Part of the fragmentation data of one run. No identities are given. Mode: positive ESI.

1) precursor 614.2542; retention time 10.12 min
|| mz || Relative [%] ||
|| 109.100 || 4 ||
|| 147.117 || 4 ||
|| 156.101 || 2 ||
|| 216.142 || 14 ||
|| 251.162 || 100 ||
|| 252.165 || 18 ||
|| 279.191 || 3 ||
|| 336.213 || 12 ||
|| 337.221 || 3 ||
|| 357.194 || 2 ||
|| 514.176 || 2 ||
|| 611.437 || 3 ||
|| 614.253 || 43 ||

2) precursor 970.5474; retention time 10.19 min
|| mz || Relative [%] ||
|| 189.088 || 3 ||
|| 224.116 || 2 ||
|| 233.111 || 2 ||
|| 376.244 || 2 ||
|| 385.224 || 4 ||
|| 432.210 || 3 ||
|| 462.222 || 3 ||
|| 555.232 || 3 ||
|| 573.248 || 4 ||
|| 574.256 || 3 ||
|| 968.464 || 3 ||
|| 968.527 || 3 ||
|| 970.547 || 100 ||

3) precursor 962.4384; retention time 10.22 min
|| mz || Relative [%] ||
|| 161.094 || 5 ||
|| 189.109 || 4 ||
|| 277.182 || 8 ||
|| 315.195 || 4 ||
|| 438.221 || 8 ||
|| 555.238 || 15 ||
|| 556.242 || 5 ||
|| 557.220 || 6 ||
|| 589.434 || 7 ||
|| 657.352 || 4 ||
|| 926.463 || 7 ||
|| 927.460 || 6 ||
|| 958.546 || 12 ||
|| 959.552 || 17 ||
|| 960.562 || 10 ||
|| 962.436 || 100 ||

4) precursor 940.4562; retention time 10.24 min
|| mz || Relative [%] ||
|| 168.101 || 22 ||
|| 216.102 || 16 ||
|| 362.201 || 100 ||
|| 363.203 || 21 ||
|| 364.198 || 65 ||
|| 365.199 || 14 ||
|| 390.197 || 86 ||
|| 391.197 || 24 ||
|| 392.193 || 55 ||
|| 393.196 || 22 ||
|| 490.245 || 63 ||
|| 491.250 || 15 ||
|| 492.245 || 29 ||
|| 575.298 || 63 ||
|| 576.301 || 47 ||
|| 577.301 || 52 ||
|| 578.297 || 17 ||
|| 736.380 || 46 ||
|| 737.390 || 16 ||
|| 738.380 || 39 ||
|| 936.558 || 18 ||
|| 940.455 || 27 ||

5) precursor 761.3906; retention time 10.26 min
|| mz || Relative [%] ||
|| 165.089 || 9 ||
|| 313.270 || 9 ||
|| 369.295 || 17 ||
|| 425.339 || 9 ||
|| 427.278 || 14 ||
|| 428.275 || 9 ||
|| 485.232 || 11 ||
|| 486.206 || 9 ||
|| 515.248 || 19 ||
|| 516.250 || 9 ||
|| 531.243 || 58 ||
|| 532.245 || 24 ||
|| 559.232 || 70 ||
|| 560.236 || 17 ||
|| 561.243 || 9 ||
|| 591.259 || 49 ||
|| 592.265 || 20 ||
|| 593.261 || 9 ||
|| 757.490 || 8 ||
|| 759.422 || 8 ||
|| 759.486 || 10 ||
|| 761.390 || 100 ||

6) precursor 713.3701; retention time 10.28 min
|| mz || Relative [%] ||
|| 133.103 || 4 ||
|| 134.096 || 4 ||
|| 143.085 || 4 ||
|| 180.082 || 4 ||
|| 257.133 || 4 ||
|| 328.214 || 4 ||
|| 338.342 || 4 ||
|| 362.166 || 3 ||
|| 471.381 || 4 ||
|| 492.286 || 3 ||
|| 507.272 || 8 ||
|| 534.251 || 7 ||
|| 535.200 || 5 ||
|| 535.267 || 37 ||
|| 536.274 || 11 ||
|| 537.274 || 10 ||
|| 685.379 || 4 ||
|| 709.475 || 3 ||
|| 710.484 || 3 ||
|| 711.443 || 8 ||
|| 711.549 || 5 ||
|| 713.369 || 100 ||

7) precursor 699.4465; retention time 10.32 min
|| mz || Relative [%] ||
|| 109.100 || 2 ||
|| 197.039 || 11 ||
|| 215.054 || 2 ||
|| 241.031 || 2 ||
|| 243.098 || 2 ||
|| 281.190 || 2 ||
|| 360.324 || 100 ||
|| 361.327 || 24 ||
|| 362.332 || 7 ||
|| 412.246 || 6 ||
|| 413.248 || 4 ||
|| 421.217 || 4 ||
|| 462.226 || 6 ||
|| 696.472 || 3 ||
|| 697.426 || 5 ||
|| 699.452 || 4 ||

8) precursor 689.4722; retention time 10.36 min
|| mz || Relative [%] ||
|| 113.060 || 6 ||
|| 208.085 || 9 ||
|| 236.201 || 5 ||
|| 250.217 || 8 ||
|| 251.177 || 5 ||
|| 252.164 || 7 ||
|| 268.226 || 9 ||
|| 279.197 || 5 ||
|| 324.150 || 9 ||
|| 337.236 || 8 ||
|| 350.229 || 5 ||
|| 351.238 || 6 ||
|| 352.359 || 11 ||
|| 491.307 || 29 ||
|| 492.317 || 7 ||
|| 507.357 || 6 ||
|| 632.463 || 19 ||
|| 633.465 || 6 ||
|| 686.471 || 18 ||
|| 687.484 || 17 ||
|| 687.604 || 5 ||
|| 689.472 || 100 ||

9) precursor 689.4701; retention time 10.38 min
|| mz || Relative [%] ||
|| 197.132 || 4 ||
|| 219.100 || 8 ||
|| 251.159 || 12 ||
|| 252.169 || 4 ||
|| 268.226 || 12 ||
|| 310.240 || 9 ||
|| 313.280 || 4 ||
|| 323.195 || 4 ||
|| 335.277 || 5 ||
|| 350.228 || 15 ||
|| 351.248 || 9 ||
|| 362.229 || 8 ||
|| 403.257 || 4 ||
|| 427.313 || 5 ||
|| 491.306 || 20 ||
|| 492.313 || 5 ||
|| 574.438 || 6 ||
|| 632.468 || 5 ||
|| 685.468 || 12 ||
|| 686.468 || 32 ||
|| 687.478 || 16 ||
|| 689.469 || 100 ||

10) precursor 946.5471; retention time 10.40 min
|| mz || Relative [%] ||
|| 149.096 || 3 ||
|| 189.165 || 3 ||
|| 251.164 || 3 ||
|| 503.242 || 4 ||
|| 504.257 || 3 ||
|| 555.239 || 5 ||
|| 556.238 || 4 ||
|| 565.274 || 4 ||
|| 573.240 || 3 ||
|| 574.246 || 6 ||
|| 577.281 || 2 ||
|| 708.278 || 3 ||
|| 738.375 || 2 ||
|| 739.397 || 2 ||
|| 740.399 || 3 ||
|| 942.463 || 2 ||
|| 943.561 || 4 ||
|| 943.619 || 3 ||
|| 946.548 || 100 ||

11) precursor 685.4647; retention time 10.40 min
|| mz || Relative [%] ||
|| 115.036 || 7 ||
|| 181.120 || 12 ||
|| 219.099 || 50 ||
|| 236.199 || 12 ||
|| 251.160 || 37 ||
|| 252.163 || 16 ||
|| 268.221 || 11 ||
|| 279.192 || 33 ||
|| 350.232 || 20 ||
|| 362.227 || 13 ||
|| 371.220 || 8 ||
|| 397.195 || 9 ||
|| 399.212 || 10 ||
|| 469.325 || 9 ||
|| 491.307 || 25 ||
|| 492.316 || 9 ||
|| 682.424 || 8 ||
|| 683.455 || 21 ||
|| 685.465 || 100 ||

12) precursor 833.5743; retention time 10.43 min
|| mz || Relative [%] ||
|| 149.097 || 9 ||
|| 169.048 || 9 ||
|| 228.152 || 10 ||
|| 241.103 || 20 ||
|| 242.111 || 9 ||
|| 285.131 || 9 ||
|| 301.130 || 9 ||
|| 329.159 || 15 ||
|| 345.154 || 11 ||
|| 359.219 || 12 ||
|| 362.207 || 9 ||
|| 373.184 || 20 ||
|| 387.255 || 10 ||
|| 431.275 || 12 ||
|| 591.350 || 15 ||
|| 592.350 || 12 ||
|| 605.370 || 13 ||
|| 619.392 || 14 ||
|| 815.552 || 12 ||
|| 830.627 || 12 ||
|| 831.626 || 9 ||
|| 833.573 || 100 ||

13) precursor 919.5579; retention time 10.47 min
|| mz || Relative [%] ||
|| 476.255 || 12 ||
|| 492.249 || 7 ||
|| 503.244 || 7 ||
|| 504.251 || 6 ||
|| 515.239 || 7 ||
|| 531.240 || 21 ||
|| 532.240 || 11 ||
|| 535.229 || 6 ||
|| 559.235 || 9 ||
|| 560.233 || 8 ||
|| 578.290 || 8 ||
|| 591.260 || 84 ||
|| 592.263 || 36 ||
|| 609.272 || 12 ||
|| 659.284 || 17 ||
|| 659.402 || 6 ||
|| 660.295 || 9 ||
|| 677.295 || 16 ||
|| 678.296 || 15 ||
|| 679.298 || 8 ||
|| 917.704 || 12 ||
|| 919.560 || 100 ||

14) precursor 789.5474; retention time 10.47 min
|| mz || Relative [%] ||
|| 197.076 || 12 ||
|| 213.075 || 9 ||
|| 257.095 || 8 ||
|| 285.131 || 11 ||
|| 301.129 || 10 ||
|| 318.182 || 8 ||
|| 324.262 || 8 ||
|| 329.155 || 14 ||
|| 343.226 || 9 ||
|| 359.216 || 9 ||
|| 387.248 || 8 ||
|| 403.246 || 10 ||
|| 447.274 || 7 ||
|| 475.301 || 11 ||
|| 547.325 || 23 ||
|| 548.325 || 13 ||
|| 561.338 || 7 ||
|| 575.355 || 7 ||
|| 589.371 || 10 ||
|| 785.587 || 13 ||
|| 787.538 || 8 ||
|| 789.547 || 100 ||

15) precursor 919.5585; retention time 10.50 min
|| mz || Relative [%] ||
|| 476.259 || 10 ||
|| 478.230 || 4 ||
|| 503.244 || 5 ||
|| 504.251 || 6 ||
|| 505.267 || 4 ||
|| 515.242 || 4 ||
|| 520.244 || 6 ||
|| 531.239 || 26 ||
|| 532.241 || 6 ||
|| 546.260 || 4 ||
|| 559.234 || 13 ||
|| 560.239 || 6 ||
|| 564.271 || 5 ||
|| 591.261 || 100 ||
|| 592.265 || 30 ||
|| 593.266 || 5 ||
|| 659.286 || 16 ||
|| 660.291 || 9 ||
|| 677.296 || 20 ||
|| 678.301 || 11 ||
|| 917.703 || 5 ||
|| 919.560 || 60 ||

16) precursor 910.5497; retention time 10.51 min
|| mz || Relative [%] ||
|| 221.188 || 1 ||
|| 417.201 || 1 ||
|| 465.192 || 1 ||
|| 555.241 || 4 ||
|| 678.487 || 2 ||
|| 825.546 || 2 ||
|| 907.517 || 2 ||
|| 908.530 || 3 ||
|| 908.605 || 2 ||
|| 910.551 || 100 ||

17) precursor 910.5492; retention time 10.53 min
|| mz || Relative [%] ||
|| 123.078 || 1 ||
|| 168.101 || 1 ||
|| 181.073 || 1 ||
|| 228.150 || 1 ||
|| 246.160 || 1 ||
|| 279.204 || 1 ||
|| 378.307 || 1 ||
|| 379.296 || 1 ||
|| 422.231 || 1 ||
|| 432.225 || 1 ||
|| 465.198 || 1 ||
|| 555.238 || 5 ||
|| 556.242 || 2 ||
|| 557.246 || 1 ||
|| 573.251 || 1 ||
|| 576.264 || 1 ||
|| 678.479 || 1 ||
|| 679.489 || 3 ||
|| 906.546 || 1 ||
|| 907.558 || 1 ||
|| 908.538 || 1 ||
|| 910.549 || 100 ||

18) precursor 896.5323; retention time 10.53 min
|| mz || Relative [%] ||
|| 153.057 || 3 ||
|| 257.182 || 3 ||
|| 320.294 || 2 ||
|| 473.200 || 2 ||
|| 555.242 || 4 ||
|| 556.239 || 3 ||
|| 573.252 || 4 ||
|| 574.256 || 2 ||
|| 664.464 || 2 ||
|| 893.596 || 2 ||
|| 894.613 || 3 ||
|| 896.533 || 100 ||

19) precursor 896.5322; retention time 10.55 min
|| mz || Relative [%] ||
|| 157.099 || 2 ||
|| 181.120 || 2 ||
|| 209.137 || 2 ||
|| 364.279 || 2 ||
|| 516.237 || 2 ||
|| 555.238 || 7 ||
|| 556.250 || 3 ||
|| 573.250 || 3 ||
|| 574.255 || 2 ||
|| 880.495 || 2 ||
|| 881.518 || 2 ||
|| 893.477 || 2 ||
|| 894.540 || 3 ||
|| 896.533 || 100 ||

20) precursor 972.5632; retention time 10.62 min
|| mz || Relative [%] ||
|| 306.210 || 4 ||
|| 537.248 || 5 ||
|| 567.248 || 5 ||
|| 573.252 || 5 ||
|| 574.243 || 7 ||
|| 969.581 || 7 ||
|| 970.594 || 6 ||
|| 972.564 || 100 ||

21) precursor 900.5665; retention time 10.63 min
|| mz || Relative [%] ||
|| 168.101 || 38 ||
|| 216.104 || 14 ||
|| 350.305 || 100 ||
|| 351.311 || 36 ||
|| 450.356 || 40 ||
|| 451.366 || 10 ||
|| 460.227 || 12 ||
|| 492.247 || 24 ||
|| 505.225 || 11 ||
|| 515.244 || 14 ||
|| 519.239 || 17 ||
|| 520.245 || 33 ||
|| 521.255 || 11 ||
|| 535.411 || 53 ||
|| 536.416 || 27 ||
|| 575.268 || 13 ||
|| 593.278 || 16 ||
|| 606.281 || 27 ||
|| 635.287 || 10 ||
|| 696.494 || 35 ||
|| 697.494 || 28 ||
|| 900.567 || 34 ||

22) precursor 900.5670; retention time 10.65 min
|| mz || Relative [%] ||
|| 132.100 || 8 ||
|| 168.102 || 55 ||
|| 186.114 || 13 ||
|| 216.102 || 13 ||
|| 322.311 || 23 ||
|| 350.305 || 100 ||
|| 351.308 || 25 ||
|| 352.309 || 8 ||
|| 450.358 || 21 ||
|| 460.226 || 21 ||
|| 492.250 || 22 ||
|| 505.224 || 8 ||
|| 519.241 || 19 ||
|| 520.247 || 45 ||
|| 521.251 || 10 ||
|| 535.411 || 63 ||
|| 536.412 || 17 ||
|| 548.274 || 11 ||
|| 606.285 || 18 ||
|| 696.493 || 32 ||
|| 697.497 || 17 ||
|| 900.569 || 25 ||

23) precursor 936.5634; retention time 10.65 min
|| mz || Relative [%] ||
|| 221.187 || 7 ||
|| 453.375 || 5 ||
|| 517.381 || 11 ||
|| 519.237 || 8 ||
|| 534.251 || 6 ||
|| 555.247 || 10 ||
|| 573.427 || 11 ||
|| 577.288 || 6 ||
|| 578.277 || 6 ||
|| 605.291 || 6 ||
|| 699.281 || 6 ||
|| 933.551 || 10 ||
|| 934.578 || 9 ||
|| 936.563 || 100 ||

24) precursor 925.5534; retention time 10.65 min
|| mz || Relative [%] ||
|| 555.241 || 4 ||
|| 592.261 || 5 ||
|| 593.266 || 4 ||
|| 921.567 || 8 ||
|| 922.550 || 100 ||
|| 923.551 || 78 ||
|| 925.555 || 10 ||

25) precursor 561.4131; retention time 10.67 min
|| mz || Relative [%] ||
|| 195.122 || 5 ||
|| 251.160 || 6 ||
|| 273.144 || 8 ||
|| 358.310 || 8 ||
|| 559.399 || 9 ||
|| 561.415 || 100 ||

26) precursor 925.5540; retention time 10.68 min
|| mz || Relative [%] ||
|| 441.298 || 5 ||
|| 457.188 || 3 ||
|| 503.243 || 3 ||
|| 504.248 || 5 ||
|| 517.250 || 3 ||
|| 532.238 || 5 ||
|| 533.254 || 6 ||
|| 542.228 || 3 ||
|| 555.237 || 4 ||
|| 573.250 || 6 ||
|| 591.260 || 7 ||
|| 592.265 || 20 ||
|| 593.268 || 12 ||
|| 594.273 || 3 ||
|| 660.280 || 3 ||
|| 678.296 || 4 ||
|| 679.320 || 3 ||
|| 920.560 || 5 ||
|| 921.560 || 23 ||
|| 922.549 || 100 ||
|| 923.553 || 71 ||
|| 925.550 || 13 ||

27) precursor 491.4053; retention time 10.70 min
|| mz || Relative [%] ||
|| 149.095 || 43 ||
|| 242.244 || 47 ||
|| 270.318 || 26 ||
|| 325.811 || 23 ||
|| 489.444 || 31 ||
|| 491.408 || 100 ||

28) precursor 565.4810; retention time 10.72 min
|| mz || Relative [%] ||
|| 109.101 || 5 ||
|| 176.107 || 10 ||
|| 295.236 || 6 ||
|| 311.221 || 14 ||
|| 548.463 || 6 ||
|| 562.370 || 12 ||
|| 562.420 || 6 ||
|| 563.425 || 16 ||
|| 565.479 || 100 ||

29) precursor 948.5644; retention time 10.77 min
|| mz || Relative [%] ||
|| 134.097 || 1 ||
|| 153.077 || 2 ||
|| 159.078 || 1 ||
|| 376.245 || 2 ||
|| 400.324 || 1 ||
|| 401.226 || 1 ||
|| 416.318 || 2 ||
|| 473.197 || 1 ||
|| 503.245 || 2 ||
|| 555.248 || 4 ||
|| 556.246 || 2 ||
|| 573.251 || 4 ||
|| 707.298 || 1 ||
|| 716.494 || 1 ||
|| 746.503 || 1 ||
|| 945.575 || 2 ||
|| 946.548 || 2 ||
|| 948.564 || 100 ||

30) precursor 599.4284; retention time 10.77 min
|| mz || Relative [%] ||
|| 315.189 || 6 ||
|| 345.213 || 3 ||
|| 364.102 || 3 ||
|| 597.448 || 6 ||
|| 599.427 || 100 ||

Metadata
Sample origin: Cyanobacteria
Mass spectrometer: maXis
Data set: Cyanobacteria Plate 32 33 34
Repository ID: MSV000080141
